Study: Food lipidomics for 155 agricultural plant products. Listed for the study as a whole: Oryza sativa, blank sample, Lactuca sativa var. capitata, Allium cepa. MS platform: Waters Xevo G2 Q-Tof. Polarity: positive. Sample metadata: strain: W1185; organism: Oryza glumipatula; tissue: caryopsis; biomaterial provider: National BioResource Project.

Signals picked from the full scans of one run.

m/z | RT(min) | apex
167.104 | 5.07 | 6.5e2
267.149 | 5.07 | 6.1e2
177.164 | 5.09 | 1.4e3
231.210 | 5.09 | 1.2e3
677.579 | 5.09 | 1.1e3
558.505 | 5.09 | 8.6e2
185.119 | 5.09 | 7.6e2
119.088 | 5.09 | 7.4e2
612.179 | 5.09 | 7.1e2
153.092 | 5.09 | 7.1e2
585.544 | 5.09 | 6.4e2
219.210 | 5.12 | 1.8e3
245.228 | 5.12 | 1.8e3
395.365 | 5.12 | 1.5e3
163.148 | 5.12 | 9.9e2
151.098 | 5.12 | 9.9e2
193.194 | 5.12 | 9.0e2
815.653 | 5.12 | 8.7e2
246.166 | 5.12 | 7.5e2
371.321 | 5.12 | 7.3e2
217.195 | 5.14 | 1.9e3
205.196 | 5.14 | 1.7e3
690.505 | 5.14 | 1.5e3
736.567 | 5.14 | 1.2e3
177.059 | 5.14 | 7.9e2
123.117 | 5.14 | 7.2e2
648.436 | 5.14 | 6.7e2
274.166 | 5.14 | 6.2e2
190.958 | 5.16 | 1.7e3
625.424 | 5.16 | 1.6e3
188.959 | 5.16 | 1.6e3
661.500 | 5.16 | 1.2e3
820.628 | 5.16 | 1.2e3
662.502 | 5.16 | 1.2e3
802.620 | 5.16 | 6.8e2
641.402 | 5.17 | 1.2e3
399.348 | 5.17 | 1.1e3
195.104 | 5.17 | 7.5e2
151.151 | 5.17 | 7.3e2
260.153 | 5.17 | 7.2e2
